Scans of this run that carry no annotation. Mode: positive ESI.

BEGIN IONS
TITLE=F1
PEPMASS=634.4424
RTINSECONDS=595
117.0956 52
175.1367 25
313.2022 18
371.2431 18
389.2536 56
410.2657 18
438.2855 32
438.7913 29
447.2937 50
467.3087 24
468.3082 22
475.3040 18
504.3333 19
505.3396 33
521.3363 18
563.3727 29
621.4177 32
631.4144 83
631.6639 100
631.9181 79
632.1609 59
632.4172 37
END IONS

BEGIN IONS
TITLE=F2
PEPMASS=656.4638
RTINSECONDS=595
87.0508 29
115.0807 53
117.0960 100
157.1100 33
157.1272 45
175.1377 71
233.1797 50
389.2559 76
409.2708 40
424.2686 35
438.2887 49
447.2963 53
505.3344 47
621.4198 36
634.0901 41
634.4304 60
634.7526 31
653.4268 67
653.6740 61
653.9307 60
654.0861 32
654.4398 37
END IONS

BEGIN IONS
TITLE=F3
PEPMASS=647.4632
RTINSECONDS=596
87.0502 33
99.0855 35
117.0963 100
157.1266 40
175.1358 53
233.1796 41
313.2028 32
389.2515 72
438.2872 34
439.2839 34
447.2938 88
448.3001 28
449.2764 31
468.2995 39
505.3355 39
563.3712 45
621.4123 50
623.4012 34
643.7642 58
644.0945 98
644.4296 64
644.7650 34
END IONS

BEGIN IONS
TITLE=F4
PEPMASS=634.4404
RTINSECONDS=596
117.0954 45
175.1359 32
331.2168 28
351.2291 26
380.2508 33
389.2536 52
405.2462 39
409.2678 24
417.2696 24
446.2882 34
447.2965 73
475.3118 29
496.3336 23
505.3351 49
563.3794 39
583.3901 26
621.4149 46
631.4131 78
631.6635 100
631.9123 80
632.1664 59
632.4169 24
END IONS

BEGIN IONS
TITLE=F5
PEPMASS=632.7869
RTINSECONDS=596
99.0864 45
117.0953 77
157.1273 32
175.1371 56
186.1259 41
313.2030 39
347.2097 35
371.2469 33
380.2414 36
389.2538 75
405.2487 46
409.2690 58
417.2682 35
438.2923 47
446.2885 44
447.2946 100
463.2898 38
496.3324 48
505.3358 87
554.3715 34
563.3831 51
621.4155 88
END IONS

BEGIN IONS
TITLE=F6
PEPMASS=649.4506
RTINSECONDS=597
99.0864 63
117.0953 100
133.0914 52
157.1096 39
175.1355 88
177.1167 46
186.1281 71
389.2538 71
409.2671 52
438.2881 52
439.2755 45
447.2955 95
505.3335 74
526.3459 41
555.3660 41
563.3776 64
565.3575 41
613.4123 45
621.4152 61
623.4110 39
646.4288 41
647.4443 94
END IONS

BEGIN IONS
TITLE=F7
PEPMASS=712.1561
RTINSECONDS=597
87.0479 24
89.0652 23
99.0862 47
115.0794 38
117.0963 64
157.1300 35
175.1369 58
186.1292 27
233.1793 29
389.2512 24
447.2862 29
505.3309 37
563.3778 46
593.3831 21
621.4118 26
679.4551 29
681.4489 22
708.4443 25
709.1130 22
709.4576 24
710.2428 22
710.4832 100
END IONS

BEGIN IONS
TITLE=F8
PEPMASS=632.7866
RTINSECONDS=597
81.0364 33
87.0494 41
99.0844 32
117.0953 77
157.1263 35
175.1373 55
186.1283 34
331.2102 33
380.2498 50
389.2556 78
405.2487 33
409.2664 44
417.2702 43
438.2945 40
446.2856 30
447.2964 100
463.2906 51
496.3325 33
505.3354 62
563.3774 59
579.3664 33
621.4214 56
END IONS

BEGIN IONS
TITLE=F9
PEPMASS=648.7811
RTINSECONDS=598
108.0920 35
115.0797 33
117.0958 45
157.1248 48
175.1368 65
313.2018 44
371.2478 37
380.2449 34
381.2330 34
389.2545 100
409.2733 46
410.2568 47
447.2976 54
468.3025 32
497.3249 36
505.3383 85
506.3399 35
563.3753 35
621.4212 48
623.4029 37
646.1709 30
646.4271 80
END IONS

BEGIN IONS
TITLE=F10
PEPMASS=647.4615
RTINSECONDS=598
99.0861 17
117.0959 27
157.1254 17
175.1379 35
186.1307 19
215.1498 17
331.2147 17
371.2447 19
389.2578 31
409.2650 19
410.2542 17
447.3003 28
505.3335 48
563.3749 32
621.4197 34
623.4014 16
643.7633 61
644.0954 100
644.4352 77
644.7621 26
645.0994 23
645.9244 29
END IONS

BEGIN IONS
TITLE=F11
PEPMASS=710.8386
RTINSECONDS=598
99.0855 25
115.0799 32
117.0958 65
133.0906 23
157.1274 22
175.1366 33
186.1277 22
389.2503 28
447.2965 36
505.3296 36
563.3721 32
621.4086 27
668.1885 24
668.4429 21
707.1352 45
707.2253 25
707.4694 100
707.7214 31
707.8031 61
707.9609 25
708.1344 32
708.4714 25
END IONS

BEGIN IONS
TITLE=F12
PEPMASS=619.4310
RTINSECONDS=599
115.0801 32
117.0955 100
175.1365 51
233.1764 36
380.2496 29
389.2554 64
409.2668 33
419.2649 29
438.2854 33
447.2923 57
477.3042 32
505.3318 53
540.0096 48
558.0204 28
563.3647 32
593.3868 33
615.9225 29
616.1683 61
616.4149 34
616.6469 45
616.8976 47
617.4081 28
END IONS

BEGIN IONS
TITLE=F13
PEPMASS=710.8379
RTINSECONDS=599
115.0809 29
117.0955 83
157.1248 32
175.1370 61
186.1282 25
349.1848 31
389.2499 33
447.2918 51
476.3004 24
505.3351 46
563.3742 31
621.4146 49
667.9426 31
668.1904 31
679.4544 32
707.1322 75
707.2263 26
707.4686 100
707.7419 25
707.8019 60
708.1419 29
708.4578 30
END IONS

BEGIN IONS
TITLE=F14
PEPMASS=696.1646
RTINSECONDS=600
115.0805 63
117.0964 100
133.0903 37
157.1077 37
175.1371 93
233.1780 46
313.2039 45
389.2519 61
409.2701 58
447.2943 84
505.3330 75
512.3290 46
525.3470 46
554.3757 48
563.3782 53
621.4251 65
656.9227 54
679.4606 46
692.4566 67
692.7905 85
693.1285 71
693.4579 63
END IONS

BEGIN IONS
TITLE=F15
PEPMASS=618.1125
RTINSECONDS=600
117.0955 30
175.1394 23
233.1803 15
331.2100 15
361.2211 19
389.2571 23
409.2726 16
419.2662 15
424.2740 20
438.2893 19
447.2941 45
453.2990 13
477.3062 13
505.3345 35
535.3497 15
563.3794 20
593.3887 16
615.4157 67
615.6688 100
615.9182 71
616.1680 42
616.3969 20
END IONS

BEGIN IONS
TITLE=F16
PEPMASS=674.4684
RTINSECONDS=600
108.0929 35
115.0819 51
117.0960 100
133.0887 34
175.1367 58
186.1282 37
233.1783 47
389.2511 34
409.2697 34
438.2890 39
447.2899 58
467.3148 61
489.3204 40
496.3344 47
505.3361 46
525.3526 39
525.8586 38
554.3752 35
621.4169 44
657.4315 34
672.0835 90
672.7733 73
END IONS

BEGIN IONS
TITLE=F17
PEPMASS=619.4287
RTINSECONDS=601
115.0796 43
117.0962 66
147.1033 38
175.1369 43
233.1794 35
389.2527 90
395.2527 48
409.2709 40
424.2761 42
438.2872 36
447.2942 83
477.3073 57
505.3355 86
540.0072 56
558.0203 39
563.3792 55
593.3843 50
615.9191 100
616.1724 95
616.4143 72
616.6566 64
617.4105 79
END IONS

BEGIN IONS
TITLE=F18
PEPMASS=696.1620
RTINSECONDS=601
87.0495 39
99.0856 49
115.0789 35
117.0949 77
157.1272 33
175.1377 82
233.1780 35
371.2459 34
380.2470 35
389.2516 55
447.2938 67
467.3135 31
479.2878 32
505.3336 44
563.3763 53
595.3693 38
621.4196 44
679.4561 49
692.4602 71
692.7933 100
693.1309 78
693.4589 47
END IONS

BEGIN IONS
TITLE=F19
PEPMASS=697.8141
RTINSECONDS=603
87.0505 20
99.0857 24
117.0958 48
157.1276 20
175.1380 45
380.2461 24
389.2545 46
409.2691 26
429.2862 20
438.2922 24
438.7958 20
447.2938 62
467.3136 20
483.3058 20
496.3297 20
505.3371 39
563.3751 43
621.4160 28
653.4073 20
679.4639 36
695.9673 57
696.2183 100
END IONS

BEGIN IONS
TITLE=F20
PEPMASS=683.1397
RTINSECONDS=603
99.0863 57
115.0806 45
117.0956 86
175.1376 89
233.1763 74
377.2194 44
380.2524 54
389.2521 91
403.2512 48
409.2655 54
438.2900 58
438.7953 49
447.2941 99
461.2938 50
467.3124 71
505.3296 93
519.3381 54
563.3779 100
621.4206 79
667.4288 47
679.4594 97
680.4606 59
END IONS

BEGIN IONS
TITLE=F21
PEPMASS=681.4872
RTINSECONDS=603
87.0500 37
117.0960 100
157.1254 41
175.1364 66
186.1293 38
313.2044 36
380.2505 38
389.2523 80
403.2497 30
409.2677 50
438.2878 32
447.2945 76
490.3141 33
505.3344 61
563.3782 52
621.4164 48
663.4537 33
677.7843 48
678.1180 91
678.4555 77
678.7885 34
679.4557 82
END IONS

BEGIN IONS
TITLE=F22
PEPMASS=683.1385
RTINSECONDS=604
89.0648 42
99.0854 39
117.0956 79
175.1373 79
186.1286 47
233.1783 51
380.2503 43
389.2509 78
409.2687 67
432.2720 39
435.2582 41
438.2913 52
447.2946 84
461.2929 73
490.3117 45
496.3297 44
505.3348 74
519.3372 45
563.3731 63
621.4157 72
679.4592 100
680.4639 50
END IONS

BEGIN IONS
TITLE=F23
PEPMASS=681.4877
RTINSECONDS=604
115.0799 30
117.0965 75
175.1370 45
233.1775 30
313.2042 31
377.2170 28
380.2481 33
389.2534 57
409.2664 37
438.2865 47
447.2932 64
461.2979 32
467.3061 43
496.3306 38
505.3333 58
563.3735 59
621.4104 54
622.4196 31
677.7834 58
678.1168 100
678.4505 83
679.4555 86
END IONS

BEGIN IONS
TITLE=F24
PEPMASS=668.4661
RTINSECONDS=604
89.0656 34
108.0901 33
115.0795 55
117.0958 100
133.0899 37
157.1279 51
175.1371 72
233.1789 43
380.2477 55
389.2545 72
409.2693 60
431.2801 33
438.2915 51
439.2822 38
447.2948 80
467.3134 47
468.3060 41
497.3213 33
505.3376 76
526.3448 37
563.3766 45
621.4191 39
END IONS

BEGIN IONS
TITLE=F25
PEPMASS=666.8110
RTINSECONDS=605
115.0815 12
117.0969 18
157.1272 12
175.1359 15
233.1802 11
389.2524 18
438.7944 9
447.2963 16
468.2990 10
496.3319 9
505.3326 16
563.3758 10
621.4188 13
623.3962 9
663.1958 60
663.4506 100
663.7004 71
663.7758 16
663.9473 42
664.1896 21
664.4311 20
664.6812 9
END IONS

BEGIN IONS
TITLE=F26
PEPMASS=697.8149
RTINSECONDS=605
115.0808 16
117.0954 32
157.1252 14
175.1376 28
389.2521 27
409.2701 20
438.2883 14
447.2977 25
467.3128 21
483.3070 14
483.8120 12
505.3379 25
545.3711 13
563.3767 24
621.4202 21
657.4338 14
663.4525 15
679.4576 21
695.2238 12
695.7318 16
695.9686 70
696.2188 100
END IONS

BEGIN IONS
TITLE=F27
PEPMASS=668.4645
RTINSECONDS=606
99.0855 40
115.0799 41
117.0962 94
133.0903 39
175.1374 90
233.1801 40
313.2008 43
381.2436 36
389.2538 93
391.2332 39
409.2680 54
438.2886 60
439.2817 35
447.2936 100
467.3088 56
468.3018 52
496.3319 39
497.3242 40
505.3377 67
526.3433 37
563.3776 83
621.4182 53
END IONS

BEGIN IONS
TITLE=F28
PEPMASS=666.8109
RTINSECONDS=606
87.0489 9
117.0958 18
157.1272 8
175.1369 19
186.1290 8
233.1813 10
389.2526 12
409.2697 10
438.2895 9
439.2804 10
447.2966 19
467.3102 8
505.3337 15
563.3826 9
621.4177 14
663.1992 45
663.4483 100
663.6998 63
663.7774 20
663.9481 25
664.1971 14
664.4380 14
END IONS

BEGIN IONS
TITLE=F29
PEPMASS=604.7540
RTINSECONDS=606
108.0912 37
117.0958 61
175.1380 33
313.2011 47
317.1955 30
331.2119 51
342.2207 30
373.2351 33
375.2368 55
389.2527 86
402.2590 48
431.2737 41
431.7852 41
433.2784 43
447.2947 100
460.2993 41
460.8042 33
491.3234 50
496.3291 38
505.3380 60
518.3386 29
601.8904 33
END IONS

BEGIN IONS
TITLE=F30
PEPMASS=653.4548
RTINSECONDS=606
99.0851 18
117.0953 31
157.1254 24
175.1369 28
233.1777 15
347.2063 19
388.2462 16
389.2535 26
409.2720 15
438.2906 16
447.2940 40
463.2874 14
467.3116 15
475.3093 16
496.3317 18
504.3219 15
505.3333 31
521.3293 15
563.3755 18
621.4155 24
637.4156 16
651.9420 100
END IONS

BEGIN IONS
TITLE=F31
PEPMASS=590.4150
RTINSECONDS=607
117.0976 14
175.1365 19
186.1287 11
331.2097 13
371.2454 13
380.2446 10
389.2511 28
390.2583 11
409.2686 16
438.2902 15
447.2951 35
467.3170 10
496.3369 10
505.3363 28
563.3751 22
564.3862 11
565.3776 10
587.5515 100
587.6332 11
588.3792 23
588.5550 45
588.8927 15
END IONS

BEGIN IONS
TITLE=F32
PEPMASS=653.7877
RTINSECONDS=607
87.0500 12
89.0648 11
117.0967 33
157.1274 12
175.1371 19
233.1781 14
313.2073 12
388.2433 14
389.2527 20
405.2506 14
409.2687 14
417.2663 18
447.2947 31
475.3090 16
496.3322 14
505.3353 19
563.3738 19
621.4148 22
637.4140 13
651.4273 11
651.9422 76
652.1918 100
END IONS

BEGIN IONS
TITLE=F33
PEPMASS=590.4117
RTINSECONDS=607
81.0356 16
117.0967 30
157.1079 20
175.1381 16
313.2022 23
331.2118 21
380.2474 28
387.2339 17
389.2533 30
409.2706 15
438.2905 22
447.2949 54
448.2986 14
467.3146 13
496.3336 23
505.3355 46
563.3849 21
564.3827 15
587.5524 100
588.3939 25
588.5515 61
588.8892 18
END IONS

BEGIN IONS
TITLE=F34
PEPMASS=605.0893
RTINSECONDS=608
81.0380 14
108.0931 13
117.0957 50
175.1366 19
186.1232 17
313.1989 23
375.2352 22
389.2430 19
402.2603 22
431.7878 13
433.2846 15
447.2937 25
460.7992 13
468.3111 13
505.3320 29
549.3547 20
563.3790 24
601.8947 19
602.1396 24
602.4029 42
602.6500 21
603.4073 100
END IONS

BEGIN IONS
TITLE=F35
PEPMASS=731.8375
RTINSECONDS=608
99.0854 58
115.0800 46
117.0943 100
133.0900 41
157.1248 51
175.1369 88
233.1755 52
313.2013 40
389.2513 48
424.2749 36
447.2728 45
467.3092 39
476.2993 35
490.3144 38
563.3726 63
564.3798 34
621.4157 59
651.4291 35
679.4567 41
693.7021 37
728.4572 33
728.4913 45
END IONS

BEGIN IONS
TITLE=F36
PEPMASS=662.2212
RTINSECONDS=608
87.0496 30
99.0855 37
117.0956 100
157.1250 32
175.1367 68
186.1279 43
233.1780 46
313.2029 32
380.2488 36
389.2547 62
438.2916 48
439.2885 34
447.2928 62
467.3108 47
496.3335 45
497.3192 42
505.3392 61
525.3491 32
526.3475 36
563.3773 48
565.3558 32
621.4158 59
END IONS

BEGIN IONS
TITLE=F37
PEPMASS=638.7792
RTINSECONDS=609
115.0786 29
117.0964 62
175.1378 53
233.1772 26
313.2033 33
380.2468 47
389.2523 57
409.2696 28
419.2588 38
424.2747 41
438.2927 25
447.2966 59
505.3380 61
535.3458 25
563.3799 44
621.4183 36
635.1688 41
635.4180 70
635.6672 71
635.9197 44
636.9327 57
637.1847 100
END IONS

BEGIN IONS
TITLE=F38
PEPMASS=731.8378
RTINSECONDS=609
99.0861 55
115.0797 37
117.0962 100
133.0896 42
157.1277 57
175.1381 44
233.1786 43
389.2484 55
425.2665 36
432.2711 34
438.2922 30
447.2899 56
505.3217 38
534.3461 32
548.3569 29
563.3730 62
607.3973 30
621.4144 40
679.4555 47
693.4558 38
697.4424 40
728.4901 30
END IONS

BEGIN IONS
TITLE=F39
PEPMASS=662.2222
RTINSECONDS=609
117.0957 100
133.0899 42
157.1267 66
175.1360 70
233.1791 68
331.2105 48
351.2310 45
380.2478 43
389.2529 87
431.2763 61
438.2907 58
447.2948 80
467.3098 58
496.3301 64
497.3266 43
505.3356 73
519.3387 49
519.8394 43
525.8575 43
563.3787 56
621.4164 64
638.7613 67
END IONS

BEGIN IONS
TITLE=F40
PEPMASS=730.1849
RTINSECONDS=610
99.0850 49
117.0960 97
157.1258 45
175.1373 42
233.1763 23
389.2501 38
409.2728 24
447.2893 38
467.3198 29
505.3255 41
563.3683 33
621.4097 40
622.4237 25
665.4428 26
679.4619 34
710.7269 30
726.4840 57
726.8140 100
727.1547 51
727.4838 77
727.9713 33
728.4796 38
END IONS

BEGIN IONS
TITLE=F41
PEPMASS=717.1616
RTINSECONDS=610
99.0858 41
115.0801 47
117.0957 100
133.0903 55
157.1249 46
175.1361 59
177.1172 34
388.2415 28
389.2504 41
391.2326 34
424.2682 29
439.2792 29
447.2908 44
461.2939 35
505.3378 47
519.3322 32
533.3483 29
563.3766 40
621.4166 31
674.4559 49
679.4573 33
709.4676 40
END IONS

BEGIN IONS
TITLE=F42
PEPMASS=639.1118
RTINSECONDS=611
115.0803 30
117.0961 71
175.1364 31
233.1777 30
361.2232 29
366.2311 41
389.2519 58
409.2707 39
424.2745 32
438.2929 30
447.2930 66
453.2960 35
477.3076 41
482.3192 42
505.3354 56
563.3786 60
593.3930 36
621.4168 45
635.6668 34
636.9297 47
637.1896 100
637.4357 82
END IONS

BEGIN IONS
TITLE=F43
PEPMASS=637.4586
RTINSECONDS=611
99.0857 35
115.0801 28
117.0961 79
175.1377 31
361.2243 29
389.2533 57
409.2651 39
419.2630 45
424.2751 40
438.2895 30
447.2977 78
453.2953 31
467.3085 30
477.3065 62
505.3381 63
563.3816 66
593.3851 34
621.4220 53
634.9160 55
635.1675 100
635.4184 73
635.6681 41
END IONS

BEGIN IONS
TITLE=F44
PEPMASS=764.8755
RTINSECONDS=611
117.0961 43
380.2491 45
389.2549 45
409.2703 95
438.2907 100
438.7919 46
447.2968 55
467.3113 88
467.8123 42
496.3325 70
496.8370 40
505.3344 49
525.3545 69
525.8535 48
554.3738 42
583.3943 41
621.4147 39
679.4585 50
737.5023 49
738.5047 36
761.1797 46
761.5157 56
END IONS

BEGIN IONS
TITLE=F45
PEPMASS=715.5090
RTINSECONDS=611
99.0857 29
108.0921 28
115.0790 28
117.0957 91
157.1086 27
157.1273 30
175.1373 79
233.1777 41
389.2518 36
424.2721 28
447.2951 59
490.3119 27
505.3363 49
563.3759 42
621.4197 31
671.6930 27
674.4573 29
679.4603 42
711.4595 34
711.8029 46
712.1443 100
712.4730 81
END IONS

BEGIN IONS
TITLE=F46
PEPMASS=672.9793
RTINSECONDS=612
117.0958 19
175.1363 16
233.1770 12
367.2209 12
389.2562 12
409.2691 12
438.2904 16
447.2932 16
467.3097 13
496.3366 14
496.8323 14
525.3541 14
541.3513 13
554.3820 18
563.3758 13
621.4230 12
653.7824 15
654.1091 16
669.4394 24
669.9405 12
670.4344 14
671.4401 100
END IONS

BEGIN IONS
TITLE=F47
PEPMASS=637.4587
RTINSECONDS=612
117.0965 57
157.1258 34
175.1375 53
389.2544 76
395.2584 34
409.2714 38
419.2660 46
424.2761 40
438.2912 39
447.2946 83
453.2942 47
467.3066 35
477.3096 46
505.3392 63
535.3486 35
563.3727 56
593.3926 39
621.4209 56
634.9129 51
635.1672 100
635.4189 82
635.6700 52
END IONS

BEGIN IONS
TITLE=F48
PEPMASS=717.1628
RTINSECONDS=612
99.0847 39
117.0967 100
157.1269 44
175.1357 60
233.1772 26
380.2507 33
389.2507 32
396.2451 29
409.2679 29
438.2889 33
447.2950 62
454.2893 32
483.3064 31
490.3140 26
505.3374 46
512.3242 29
563.3762 56
621.4181 41
653.4086 28
674.2152 43
679.4640 46
711.4628 32
END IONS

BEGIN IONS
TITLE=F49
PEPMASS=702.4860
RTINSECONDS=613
99.0865 17
115.0804 18
117.0955 39
175.1381 28
389.2526 20
391.2301 14
432.2738 14
438.2891 13
447.2960 17
461.2920 16
490.3176 17
563.3760 22
621.4197 21
679.4693 16
698.9652 14
699.4729 92
699.7249 100
699.9749 83
700.2244 49
700.4703 29
700.7175 24
700.9656 18
END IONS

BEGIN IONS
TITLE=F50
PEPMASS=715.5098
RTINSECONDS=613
115.0818 36
117.0970 61
157.1270 41
175.1372 61
186.1292 35
233.1809 38
313.1992 29
331.2129 37
389.2534 57
409.2699 31
447.2935 51
483.3070 48
505.3372 42
563.3820 40
621.4208 60
671.9469 30
679.4642 47
711.4578 47
711.8033 84
712.1434 100
712.4788 85
712.8173 33
END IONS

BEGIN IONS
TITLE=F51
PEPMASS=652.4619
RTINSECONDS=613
117.0958 64
175.1370 31
389.2505 44
409.2672 35
431.2828 28
447.2941 55
467.3071 40
496.3360 24
497.3239 23
504.3249 27
505.3384 31
525.3499 27
554.3721 25
563.3792 33
621.4169 28
637.4165 27
649.1074 38
649.4298 100
649.6782 83
649.9335 79
650.1824 56
650.4341 26
END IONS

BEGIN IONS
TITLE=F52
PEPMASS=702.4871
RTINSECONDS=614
89.0653 19
117.0958 32
151.0911 23
175.1371 37
380.2459 19
389.2514 35
432.2707 24
447.2946 40
461.2970 28
490.3137 27
505.3369 27
519.3371 20
563.3810 25
621.4172 31
667.4249 20
679.4616 28
698.9778 22
699.4730 100
699.7231 93
699.9734 89
700.2244 72
700.4715 37
END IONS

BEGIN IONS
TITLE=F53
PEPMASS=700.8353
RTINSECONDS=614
87.0496 24
99.0854 30
117.0959 56
133.0912 26
157.1270 24
175.1381 35
233.1780 24
389.2521 32
432.2736 33
447.2945 39
461.2931 24
505.3375 30
563.3764 37
621.4199 30
667.4254 27
679.4570 30
697.1332 45
697.4647 100
697.8010 44
698.1385 25
698.4647 46
698.9703 42
END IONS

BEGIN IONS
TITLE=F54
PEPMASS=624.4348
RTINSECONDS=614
117.0961 12
186.1279 10
373.2307 6
380.2494 10
389.2536 11
402.2651 11
409.2664 7
431.2836 10
433.2743 6
438.2885 7
447.2947 14
460.3039 7
491.3221 7
505.3420 14
518.3466 6
547.3635 7
549.3616 10
563.3804 15
607.4030 9
621.4165 14
622.0311 100
622.4155 7
END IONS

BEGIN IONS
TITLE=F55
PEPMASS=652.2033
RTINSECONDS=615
115.0804 14
117.0964 28
133.0914 20
175.1374 23
409.7750 13
438.2905 18
447.2993 20
467.3083 16
505.3364 17
525.3529 14
554.3793 14
555.3633 17
563.3752 18
621.4134 14
648.4327 21
648.7640 32
649.1031 21
649.4285 100
649.6777 99
649.9298 87
650.1785 46
650.4291 27
END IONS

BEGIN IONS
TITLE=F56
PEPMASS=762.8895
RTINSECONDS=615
99.0854 42
117.0962 93
157.1268 42
175.1362 57
186.1290 46
380.2513 47
389.2525 48
438.2899 80
438.7923 41
447.2957 63
467.3111 100
496.3326 56
505.3358 48
525.3549 53
525.8536 41
554.3738 56
563.3761 48
621.4228 50
679.4623 49
737.5032 74
760.8435 70
761.1761 47
END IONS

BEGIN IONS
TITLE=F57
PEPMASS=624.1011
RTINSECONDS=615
81.0362 7
117.0956 16
175.1379 8
331.2122 7
375.2405 8
380.2527 8
389.2511 15
402.2617 8
433.2799 12
447.2957 22
460.3032 7
467.3093 7
489.3137 8
491.3199 7
505.3356 13
540.0070 9
549.3637 11
563.3776 12
607.4044 8
621.4167 12
622.0298 100
622.4225 7
END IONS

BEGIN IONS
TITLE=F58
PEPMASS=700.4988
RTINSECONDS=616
99.0858 20
117.0961 42
157.1278 26
175.1379 37
371.2455 19
389.2533 27
435.2584 20
447.2923 35
461.2950 20
490.3192 22
505.3347 33
519.3405 24
563.3734 26
621.4202 23
667.4286 19
679.4607 23
696.8012 53
697.1334 77
697.4662 100
697.7996 40
698.4593 27
698.9655 23
END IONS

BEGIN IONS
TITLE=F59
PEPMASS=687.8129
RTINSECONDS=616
99.0852 36
117.0953 88
133.0898 40
157.1279 37
389.2524 59
410.2593 54
438.2926 34
439.2791 40
447.2936 71
468.3036 60
496.3305 36
497.3222 39
505.3332 44
507.3129 34
563.3755 39
621.4223 60
679.4643 45
684.7115 35
684.9648 100
685.2128 93
685.4659 99
685.7133 53
END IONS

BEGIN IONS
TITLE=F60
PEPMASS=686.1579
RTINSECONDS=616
117.0961 100
157.1269 56
175.1368 74
389.2543 61
409.2715 67
438.2929 49
439.2820 60
447.2974 51
449.2711 48
467.3162 55
505.3380 76
555.3665 54
563.3822 90
565.3621 50
621.4149 56
679.4619 65
681.4434 48
682.4523 80
682.7932 92
682.9457 61
683.1267 68
683.4573 68
END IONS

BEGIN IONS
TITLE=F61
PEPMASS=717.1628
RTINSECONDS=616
99.0859 41
117.0966 100
133.0929 55
157.1261 57
175.1364 79
186.1276 49
233.1806 44
371.2425 47
380.2425 50
389.2575 65
396.2456 44
409.2731 71
425.2666 42
438.2914 73
447.2910 96
454.2887 48
505.3318 72
512.3299 60
621.4225 80
674.2083 53
679.4628 67
711.4589 48
END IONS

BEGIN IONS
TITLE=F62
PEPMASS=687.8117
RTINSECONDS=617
117.0960 100
133.0902 37
175.1366 61
371.2431 37
389.2549 80
409.2683 67
410.2617 67
439.2821 55
447.2939 87
468.2992 53
497.3202 55
505.3342 68
526.3449 36
563.3799 60
621.4184 53
623.4009 38
679.4567 76
681.4359 45
684.9642 75
685.2100 95
685.4686 80
685.7150 36
END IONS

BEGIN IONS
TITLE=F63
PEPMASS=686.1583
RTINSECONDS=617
115.0800 41
117.0961 100
175.1379 61
186.1277 41
380.2470 37
389.2529 72
438.2952 42
439.2816 58
447.2947 82
449.2781 45
468.3022 42
505.3322 77
555.3611 40
563.3749 54
621.4178 62
623.4038 44
679.4504 48
681.4346 48
682.4542 79
682.7896 85
683.1289 55
683.4595 59
END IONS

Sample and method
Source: Mus musculus
Instrument: impact
Material: feces
Treatment: Trypanosoma cruzi infection (CL+Luc)
Infection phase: post
Extract: 50% methanol
Latitude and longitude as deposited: 32.84 N, 117.26 W
Method: LC-MS C18 positive ESI, maXis Impact
Time: day 21 post-infection
Health: Chagas disease (infected)
Keywords: Chagas, fecal, Trypanosoma cruzi
